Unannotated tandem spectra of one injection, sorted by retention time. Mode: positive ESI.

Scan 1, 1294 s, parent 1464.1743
mz=720.5817 int=100
mz=734.6349 int=11
mz=744.5898 int=71
mz=758.6218 int=13
mz=903.6304 int=5
mz=927.6318 int=10
mz=1405.2004 int=6

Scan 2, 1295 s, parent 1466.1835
mz=720.5938 int=100
mz=721.6395 int=65
mz=722.6555 int=26
mz=734.6172 int=12
mz=735.6484 int=6
mz=744.6862 int=21
mz=745.6350 int=40
mz=746.6615 int=86
mz=759.7174 int=9
mz=760.6788 int=15
mz=903.7661 int=5
mz=928.7117 int=5
mz=929.7220 int=10
mz=1407.3344 int=9

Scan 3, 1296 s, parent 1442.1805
mz=720.6037 int=66
mz=721.6067 int=100
mz=722.6096 int=53
mz=734.6131 int=12
mz=735.6484 int=17
mz=736.6377 int=10
mz=903.5591 int=6
mz=904.6912 int=10
mz=905.7148 int=6
mz=1383.2749 int=5

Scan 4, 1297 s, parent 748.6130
mz=184.0354 int=100
mz=185.0269 int=28
mz=186.0245 int=9
mz=607.5381 int=6
mz=705.4836 int=39

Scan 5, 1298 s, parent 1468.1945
mz=720.5764 int=58
mz=721.6361 int=100
mz=722.6429 int=45
mz=735.5756 int=11
mz=736.6538 int=8
mz=745.9835 int=7
mz=746.6650 int=52
mz=747.6601 int=91
mz=748.6100 int=59
mz=761.7218 int=20
mz=762.6513 int=7
mz=904.6633 int=7
mz=930.6962 int=6
mz=1409.3198 int=10

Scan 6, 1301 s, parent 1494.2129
mz=720.6013 int=4
mz=746.5739 int=57
mz=747.6462 int=100
mz=748.6484 int=50
mz=760.6765 int=9
mz=761.6908 int=15
mz=762.7360 int=7
mz=930.7341 int=7
mz=931.7911 int=6
mz=1435.3818 int=5

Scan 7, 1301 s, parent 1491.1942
mz=720.7101 int=71
mz=721.6882 int=61
mz=734.7328 int=12
mz=744.7043 int=71
mz=745.6866 int=57
mz=746.6588 int=100
mz=747.6641 int=83
mz=759.7136 int=11
mz=760.7637 int=12
mz=770.7291 int=58
mz=771.7018 int=42
mz=927.7347 int=12
mz=1117.7693 int=15
mz=1432.1412 int=17

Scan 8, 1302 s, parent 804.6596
mz=184.0551 int=17
mz=386.2744 int=34
mz=387.3618 int=26
mz=415.4834 int=14
mz=418.3492 int=31
mz=419.3173 int=100
mz=420.3838 int=30
mz=605.5653 int=90
mz=619.6514 int=52
mz=663.6237 int=95
mz=745.5278 int=48
mz=746.7246 int=46
mz=761.5275 int=72
mz=786.7231 int=44

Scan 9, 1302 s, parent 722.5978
mz=184.0738 int=100
mz=185.0774 int=26
mz=186.0782 int=11

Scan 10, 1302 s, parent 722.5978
mz=184.0469 int=100
mz=185.0534 int=30
mz=186.0545 int=13

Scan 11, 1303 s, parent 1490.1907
mz=720.7612 int=17
mz=742.7053 int=4
mz=743.7008 int=9
mz=744.6520 int=67
mz=746.0500 int=12
mz=746.6892 int=100
mz=758.7476 int=12
mz=760.6998 int=8
mz=768.7296 int=6
mz=769.7192 int=8
mz=770.6652 int=19
mz=927.8600 int=7
mz=1431.1776 int=7

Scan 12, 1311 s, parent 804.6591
mz=292.3020 int=4
mz=390.3433 int=100
mz=415.3569 int=52
mz=619.7797 int=4
mz=663.6022 int=11
mz=786.6829 int=13

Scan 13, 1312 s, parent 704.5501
mz=95.0859 int=4
mz=184.0744 int=11
mz=266.2867 int=7
mz=267.2880 int=13
mz=285.3001 int=6
mz=313.2744 int=8
mz=314.2794 int=10
mz=315.2796 int=5
mz=339.2901 int=54
mz=340.2935 int=100
mz=341.2964 int=65
mz=364.2652 int=11
mz=365.2670 int=16
mz=366.2698 int=9

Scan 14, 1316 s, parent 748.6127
mz=184.0739 int=100
mz=185.0775 int=25
mz=186.0782 int=10

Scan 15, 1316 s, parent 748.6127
mz=184.0281 int=100
mz=185.0269 int=32
mz=186.0501 int=10

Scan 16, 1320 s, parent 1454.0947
mz=468.3326 int=17
mz=702.5750 int=21
mz=720.5718 int=97
mz=721.1827 int=6
mz=734.7361 int=100
mz=736.1071 int=12
mz=748.6072 int=5
mz=917.6853 int=21
mz=1436.4467 int=12

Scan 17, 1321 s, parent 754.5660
mz=361.2816 int=17
mz=362.3448 int=25
mz=363.2941 int=17
mz=392.3443 int=68
mz=393.3412 int=100
mz=394.3517 int=58
mz=613.6151 int=11
mz=695.5764 int=10
mz=711.5460 int=15
mz=736.6746 int=38

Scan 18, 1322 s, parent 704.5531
mz=339.3256 int=4
mz=340.3143 int=5
mz=364.3115 int=12
mz=365.3000 int=16
mz=366.2983 int=9
mz=393.3411 int=4
mz=563.5568 int=100
mz=686.5939 int=6

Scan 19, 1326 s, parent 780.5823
mz=387.3486 int=23
mz=388.3085 int=44
mz=389.3234 int=27
mz=392.3342 int=71
mz=393.3282 int=100
mz=394.3290 int=44
mz=639.5492 int=18
mz=721.5576 int=25
mz=737.5954 int=6
mz=762.6686 int=34

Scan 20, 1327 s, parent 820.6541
mz=184.1050 int=8
mz=635.7249 int=13
mz=679.6946 int=5
mz=760.7302 int=8
mz=761.6609 int=44
mz=762.6538 int=100

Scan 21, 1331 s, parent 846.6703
mz=184.1693 int=14
mz=661.8218 int=14
mz=788.6732 int=100

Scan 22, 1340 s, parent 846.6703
mz=661.0745 int=6
mz=661.7054 int=100
mz=705.7036 int=25
mz=788.6075 int=28

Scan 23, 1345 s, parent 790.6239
mz=184.0738 int=100
mz=185.0774 int=20
mz=186.0781 int=6

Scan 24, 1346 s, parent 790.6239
mz=184.0697 int=100
mz=185.0586 int=23
mz=186.0920 int=5
mz=506.4429 int=6
mz=747.6130 int=7

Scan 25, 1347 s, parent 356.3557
mz=106.0281 int=9
mz=281.2285 int=5
mz=337.1489 int=5
mz=338.4088 int=100
mz=339.3428 int=8

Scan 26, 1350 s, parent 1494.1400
mz=606.5766 int=79
mz=733.8356 int=21
mz=734.6976 int=24
mz=746.4697 int=80
mz=747.7267 int=100
mz=749.1452 int=41
mz=760.7119 int=20
mz=944.0146 int=31
mz=1055.0050 int=10
mz=1326.1272 int=7
mz=1441.4387 int=13
mz=1443.8022 int=13

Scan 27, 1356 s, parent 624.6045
mz=283.2772 int=65
mz=295.3221 int=43
mz=309.2655 int=20
mz=312.3743 int=50
mz=313.1327 int=39
mz=329.4016 int=17
mz=338.3958 int=42
mz=537.6344 int=53
mz=548.7364 int=86
mz=566.4374 int=100
mz=568.4695 int=17
mz=592.8749 int=17
mz=606.7046 int=58
mz=617.2939 int=17

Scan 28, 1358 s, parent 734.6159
mz=184.0649 int=33
mz=494.4292 int=5
mz=537.6845 int=6
mz=555.4945 int=8
mz=593.6259 int=100
mz=614.6519 int=5
mz=636.6269 int=19

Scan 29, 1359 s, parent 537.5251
mz=113.1006 int=10
mz=123.0535 int=12
mz=127.1105 int=14
mz=141.1440 int=24
mz=155.1445 int=22
mz=169.2206 int=19
mz=183.1829 int=14
mz=225.1343 int=40
mz=239.2283 int=31
mz=257.3100 int=10
mz=263.2754 int=31
mz=280.0822 int=9
mz=281.2093 int=100
mz=297.2366 int=48

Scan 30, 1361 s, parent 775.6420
mz=184.0826 int=56
mz=186.1254 int=5
mz=414.4828 int=5
mz=632.7034 int=15
mz=633.7684 int=23
mz=634.6905 int=100
mz=635.6322 int=6
mz=650.7602 int=31
mz=651.6812 int=37
mz=677.7695 int=34
mz=716.7541 int=14
mz=717.7030 int=37
mz=732.7501 int=5
mz=733.6749 int=6

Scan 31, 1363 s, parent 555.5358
mz=91.0547 int=14
mz=141.0819 int=4
mz=215.2497 int=4
mz=250.8503 int=4
mz=268.3005 int=95
mz=269.3043 int=100
mz=287.3069 int=9
mz=288.3093 int=10
mz=296.2511 int=4
mz=341.3539 int=8
mz=387.2379 int=4
mz=451.7073 int=5
mz=537.5718 int=9

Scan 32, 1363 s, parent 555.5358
mz=251.1920 int=4
mz=268.3207 int=100
mz=271.2872 int=5
mz=287.3557 int=41
mz=323.1991 int=6
mz=373.3807 int=4
mz=387.2701 int=11
mz=397.3725 int=5
mz=437.4659 int=5
mz=519.4518 int=6
mz=537.6260 int=36
mz=538.5412 int=8

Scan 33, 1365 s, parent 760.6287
mz=184.0646 int=61
mz=605.6271 int=18
mz=619.6279 int=100

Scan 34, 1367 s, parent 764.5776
mz=120.9664 int=9
mz=164.0088 int=12
mz=184.0738 int=11
mz=250.2536 int=11
mz=262.2537 int=100
mz=264.2692 int=7
mz=280.2643 int=13
mz=586.5935 int=4
mz=623.5388 int=5
mz=639.5898 int=6
mz=721.5160 int=11

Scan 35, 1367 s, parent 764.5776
mz=184.0636 int=6
mz=262.2706 int=70
mz=264.2908 int=5
mz=386.2472 int=6
mz=572.6530 int=5
mz=584.5944 int=100
mz=586.6365 int=18
mz=602.6513 int=37
mz=623.6306 int=6
mz=639.6376 int=28
mz=640.6620 int=11
mz=641.7169 int=4
mz=721.5094 int=92

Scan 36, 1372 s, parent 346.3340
mz=93.0797 int=6
mz=95.0926 int=9
mz=96.1065 int=5
mz=97.1345 int=10
mz=99.1332 int=5
mz=107.0361 int=6
mz=111.1127 int=8
mz=113.1245 int=5
mz=121.0778 int=20
mz=135.1010 int=22
mz=149.1598 int=12
mz=254.3077 int=46
mz=271.3320 int=18
mz=272.3243 int=100

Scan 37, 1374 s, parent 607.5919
mz=95.0851 int=11
mz=147.8733 int=5
mz=225.0328 int=9
mz=243.1898 int=5
mz=378.9424 int=5
mz=439.2021 int=12
mz=461.3502 int=5
mz=495.2670 int=100
mz=496.6610 int=7
mz=501.0478 int=6
mz=537.3088 int=6
mz=551.3298 int=69
mz=556.1220 int=6
mz=602.2075 int=6

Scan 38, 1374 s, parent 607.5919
mz=299.3211 int=26
mz=301.3311 int=24
mz=347.3955 int=31
mz=348.3881 int=27
mz=495.3849 int=6
mz=537.4340 int=5
mz=551.3254 int=100
mz=572.5720 int=96
mz=589.0209 int=6
mz=589.9041 int=21
mz=590.6144 int=86

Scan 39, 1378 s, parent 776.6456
mz=184.0734 int=100
mz=185.0780 int=20
mz=186.0735 int=5
mz=635.6279 int=6
mz=733.6347 int=53

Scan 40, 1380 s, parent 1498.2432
mz=748.6322 int=57
mz=749.6575 int=100
mz=750.6379 int=56
mz=762.6584 int=11
mz=763.6780 int=14
mz=764.7357 int=9
mz=931.8912 int=5
mz=932.7852 int=9
mz=933.7825 int=4
mz=1439.2957 int=5

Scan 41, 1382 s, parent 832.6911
mz=184.1222 int=9
mz=415.3074 int=46
mz=418.3846 int=100
mz=492.5134 int=40
mz=493.4698 int=19
mz=551.4927 int=10
mz=647.6232 int=32
mz=691.7177 int=52
mz=731.7441 int=11
mz=772.7233 int=24
mz=773.7073 int=29
mz=774.7732 int=65
mz=788.5573 int=10
mz=814.8530 int=12

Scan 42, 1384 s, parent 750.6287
mz=184.0987 int=100
mz=185.0852 int=30
mz=186.1302 int=11

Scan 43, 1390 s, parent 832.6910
mz=387.3493 int=22
mz=446.4622 int=100
mz=591.8083 int=4
mz=647.6947 int=31
mz=691.7546 int=32
mz=692.9319 int=8
mz=730.5734 int=12
mz=731.6071 int=68
mz=774.7065 int=55
mz=775.8246 int=7
mz=788.9108 int=4
mz=789.7951 int=18
mz=814.8887 int=10
mz=824.5383 int=4

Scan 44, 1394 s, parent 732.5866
mz=339.3195 int=6
mz=340.3009 int=7
mz=341.2981 int=4
mz=392.3255 int=17
mz=393.3210 int=29
mz=394.3257 int=16
mz=590.9745 int=7
mz=591.6191 int=100
mz=714.5987 int=10

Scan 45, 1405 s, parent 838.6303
mz=146.9821 int=100
mz=467.2539 int=4
mz=633.5826 int=41
mz=653.6046 int=9
mz=654.6080 int=30
mz=655.5615 int=53
mz=778.6002 int=12
mz=779.5557 int=19
mz=838.6317 int=7

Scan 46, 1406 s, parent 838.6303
mz=655.6057 int=14
mz=777.8174 int=5
mz=778.6931 int=29
mz=779.7937 int=100

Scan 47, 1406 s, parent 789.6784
mz=184.0182 int=100
mz=185.0148 int=23
mz=186.0690 int=7
mz=770.7136 int=5
mz=771.7422 int=18

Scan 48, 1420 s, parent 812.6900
mz=136.0958 int=5
mz=146.9817 int=9
mz=184.0738 int=100
mz=207.9973 int=17
mz=218.2658 int=5
mz=221.8890 int=4
mz=264.2694 int=16
mz=265.2726 int=12
mz=324.1003 int=5
mz=350.9673 int=5
mz=366.7918 int=5
mz=505.2662 int=4
mz=561.6464 int=5
mz=753.5615 int=12

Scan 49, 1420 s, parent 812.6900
mz=184.0529 int=5
mz=631.7664 int=6
mz=632.6761 int=14
mz=671.6763 int=5
mz=752.6791 int=15
mz=753.6273 int=30
mz=794.7307 int=100

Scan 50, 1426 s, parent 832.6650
mz=149.0454 int=1
mz=164.0087 int=1
mz=184.0739 int=14
mz=185.0775 int=2
mz=221.0850 int=1
mz=225.0436 int=1
mz=239.0959 int=1
mz=281.0516 int=1
mz=299.0627 int=2
mz=355.0710 int=6
mz=359.0296 int=1
mz=415.0370 int=1
mz=788.5647 int=1
mz=832.6669 int=100

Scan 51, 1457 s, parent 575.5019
mz=135.1334 int=22
mz=149.0984 int=22
mz=237.2252 int=100
mz=264.2154 int=37
mz=265.2278 int=84
mz=293.2693 int=15
mz=319.2858 int=15
mz=320.3673 int=16
mz=336.3766 int=21
mz=492.6827 int=16
mz=493.3832 int=24
mz=501.4239 int=36
mz=515.1570 int=15
mz=557.4359 int=61

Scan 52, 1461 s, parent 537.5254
mz=113.0995 int=13
mz=123.1154 int=10
mz=127.0865 int=18
mz=137.1648 int=7
mz=141.1772 int=29
mz=169.1404 int=18
mz=183.2042 int=8
mz=257.3048 int=12
mz=281.2560 int=100
mz=297.3161 int=44

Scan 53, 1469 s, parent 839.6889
mz=146.9823 int=19
mz=654.6181 int=14
mz=655.6215 int=100
mz=656.6245 int=29
mz=779.6142 int=49
mz=780.6168 int=16

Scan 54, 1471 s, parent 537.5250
mz=113.0966 int=10
mz=123.0969 int=7
mz=127.0726 int=14
mz=141.1744 int=21
mz=151.1619 int=5
mz=155.1790 int=25
mz=224.1652 int=5
mz=241.1559 int=6
mz=257.2620 int=9
mz=281.2283 int=100
mz=282.2698 int=11
mz=297.3004 int=40
mz=519.3589 int=8
mz=520.2318 int=10

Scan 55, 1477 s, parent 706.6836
mz=184.1220 int=76
mz=356.2298 int=12
mz=357.3970 int=12
mz=517.5509 int=15
mz=565.5773 int=35
mz=579.4572 int=23
mz=580.3870 int=49
mz=630.6732 int=100
mz=646.6018 int=19
mz=648.6164 int=45
mz=650.1174 int=13
mz=675.8599 int=20
mz=676.6561 int=12
mz=688.6404 int=36

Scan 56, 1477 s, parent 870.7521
mz=184.0553 int=12
mz=632.6910 int=19
mz=650.5850 int=8
mz=793.6794 int=5
mz=794.7330 int=100
mz=811.8147 int=8
mz=812.6924 int=34

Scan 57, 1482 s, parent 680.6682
mz=324.3552 int=34
mz=383.8453 int=12
mz=459.3614 int=19
mz=531.9788 int=13
mz=537.4732 int=20
mz=584.6915 int=12
mz=604.6118 int=46
mz=622.1616 int=22
mz=622.8562 int=16
mz=623.6821 int=11
mz=634.4297 int=14
mz=644.6969 int=31
mz=662.7479 int=100
mz=663.5458 int=61

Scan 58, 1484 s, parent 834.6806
mz=184.0738 int=13
mz=185.0778 int=2
mz=747.4929 int=1
mz=834.6816 int=100

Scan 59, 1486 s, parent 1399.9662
mz=547.7358 int=18
mz=548.4848 int=28
mz=549.8608 int=49
mz=822.4980 int=43
mz=824.4723 int=89
mz=825.3230 int=20
mz=848.2041 int=20
mz=849.5367 int=50
mz=850.5381 int=31
mz=851.4983 int=100
mz=852.4603 int=31
mz=853.4835 int=23
mz=1341.7573 int=30
mz=1399.9572 int=85

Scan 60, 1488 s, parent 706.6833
mz=112.0954 int=4
mz=164.8222 int=4
mz=184.0740 int=100
mz=246.7949 int=5
mz=264.1938 int=5
mz=296.9337 int=4
mz=323.9805 int=5
mz=392.4058 int=5
mz=555.1791 int=4
mz=560.5063 int=5
mz=576.6807 int=5
mz=580.3671 int=7
mz=599.2475 int=5
mz=641.2585 int=5

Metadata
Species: Homo sapiens
MS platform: LTQ Orbitrap Velos
Run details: material: cells; treatment: viral protein NSP4 plasmid; time: 48 h; strain: HEK293T
Dataset: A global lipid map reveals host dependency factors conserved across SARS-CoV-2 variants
